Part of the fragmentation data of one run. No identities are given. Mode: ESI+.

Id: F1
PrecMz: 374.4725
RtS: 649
peaks:
  357.200: 28
  356.214: 100
  347.235: 7
  346.198: 26
  231.191: 2
  205.199: 3
  200.075: 7
  184.109: 4
  177.184: 7
  176.151: 2
  175.151: 14
  170.057: 6
  144.042: 4

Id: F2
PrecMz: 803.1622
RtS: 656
peaks:
  785.261: 5
  784.339: 3
  783.369: 7
  774.313: 18
  773.297: 51
  772.299: 52
  771.296: 100
  770.502: 5
  770.305: 16
  745.359: 8
  744.283: 6
  743.299: 12
  742.311: 13
  741.297: 32
  716.359: 5
  715.277: 6
  638.247: 5
  628.101: 3
  627.167: 6
  431.129: 11
  430.139: 46
  429.185: 5
  428.051: 8
  427.133: 5
  426.099: 4
  400.052: 7
  398.113: 4
  372.092: 3

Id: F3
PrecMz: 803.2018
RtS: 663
peaks:
  785.238: 4
  774.295: 12
  773.290: 44
  772.306: 31
  771.288: 100
  770.305: 37
  754.355: 4
  753.260: 4
  745.278: 5
  743.294: 10
  742.326: 8
  741.320: 27
  715.361: 4
  639.168: 7
  638.179: 9
  637.195: 4
  627.132: 4
  609.108: 4
  432.094: 3
  431.151: 7
  430.117: 29
  429.102: 5
  428.103: 9
  427.200: 4
  401.101: 3
  400.154: 11
  398.120: 4
  360.051: 3

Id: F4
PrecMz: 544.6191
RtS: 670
peaks:
  542.227: 10
  529.276: 30
  528.326: 19
  527.022: 11
  526.328: 14
  525.068: 14
  523.091: 10
  517.260: 13
  516.202: 39
  515.081: 10
  513.125: 10
  510.325: 11
  503.083: 10
  499.363: 15
  497.111: 17
  482.290: 9
  481.182: 9
  463.183: 15
  428.267: 10
  425.398: 15
  411.321: 35
  394.207: 12
  393.392: 31
  393.117: 12
  379.241: 9
  378.281: 18
  377.293: 100
  213.084: 10

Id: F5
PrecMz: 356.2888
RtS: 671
peaks:
  339.128: 10
  338.182: 13
  337.345: 13
  327.173: 11
  326.162: 15
  315.144: 14
  314.129: 61
  302.121: 100
  300.058: 17
  288.058: 11
  286.075: 12
  284.143: 11
  283.088: 11
  281.177: 18
  262.080: 11
  259.866: 10
  255.068: 17
  213.094: 39
  211.115: 13
  200.224: 10
  187.175: 22
  186.165: 14
  184.062: 13
  170.071: 17
  156.026: 23
  146.959: 10
  144.032: 29
  141.972: 10

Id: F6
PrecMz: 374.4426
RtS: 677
peaks:
  357.190: 19
  356.185: 100
  347.224: 6
  346.194: 25
  231.214: 2
  205.198: 3
  200.083: 5
  184.096: 5
  177.178: 4
  175.146: 11
  170.053: 6
  144.060: 2

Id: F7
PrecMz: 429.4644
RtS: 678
peaks:
  411.305: 21
  410.822: 3
  410.269: 80
  409.300: 21
  398.045: 5
  393.335: 2
  312.205: 15
  311.305: 100
  310.353: 4
  309.228: 9
  231.083: 2

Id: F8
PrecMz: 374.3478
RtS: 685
peaks:
  357.152: 22
  356.174: 100
  354.215: 5
  347.207: 8
  346.198: 26
  345.165: 3
  344.179: 7
  328.235: 2
  326.265: 2
  231.202: 2
  205.206: 4
  200.033: 4
  184.070: 5
  177.118: 5
  176.153: 2
  175.125: 19
  170.069: 8
  144.037: 6

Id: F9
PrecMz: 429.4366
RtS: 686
peaks:
  424.151: 2
  413.135: 3
  412.159: 4
  411.253: 8
  410.678: 4
  410.273: 19
  405.803: 2
  398.980: 2
  398.146: 6
  396.171: 4
  388.022: 3
  383.140: 3
  355.055: 2
  353.285: 2
  312.301: 23
  311.261: 100
  310.180: 3
  309.317: 23
  286.022: 2
  285.053: 3
  283.179: 4
  281.959: 2
  281.147: 2
  272.241: 2
  271.147: 6
  225.990: 3
  225.171: 6
  119.115: 2

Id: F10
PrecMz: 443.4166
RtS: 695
peaks:
  434.217: 22
  427.267: 19
  426.050: 17
  425.346: 100
  424.995: 17
  424.238: 72
  416.167: 23
  411.148: 21
  407.210: 24
  399.901: 19
  399.176: 20
  397.276: 42
  397.057: 29
  385.358: 23
  384.367: 15
  382.439: 15
  380.226: 20
  363.241: 44
  356.429: 15
  325.241: 17
  299.115: 18
  285.178: 17
  261.180: 18
  255.022: 31
  241.165: 21
  203.210: 25
  165.116: 17
  155.924: 20

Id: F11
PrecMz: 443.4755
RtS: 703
peaks:
  441.480: 7
  427.294: 10
  426.262: 15
  425.310: 42
  424.374: 15
  423.354: 25
  423.117: 12
  412.023: 6
  410.303: 7
  408.222: 9
  407.237: 14
  401.240: 7
  399.214: 11
  397.128: 15
  396.343: 6
  385.229: 7
  354.253: 9
  350.114: 9
  345.211: 6
  325.369: 8
  315.170: 9
  312.278: 11
  311.276: 100
  274.108: 9
  262.175: 9
  261.108: 51
  208.928: 7
  148.974: 11

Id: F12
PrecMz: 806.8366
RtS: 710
peaks:
  647.273: 4
  646.236: 32
  645.238: 100
  546.181: 6
  545.214: 35
  402.149: 3
  386.101: 2
  385.147: 15
  384.139: 94
  284.089: 8
  266.068: 15

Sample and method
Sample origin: Fungi
Acquired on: amaZon X
Preparation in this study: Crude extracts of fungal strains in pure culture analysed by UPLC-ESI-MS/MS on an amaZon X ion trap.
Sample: setting: root endosphere isolate; material: crude extract of pure fungal culture; method: UPLC-ESI-MS/MS, amaZon X
Study: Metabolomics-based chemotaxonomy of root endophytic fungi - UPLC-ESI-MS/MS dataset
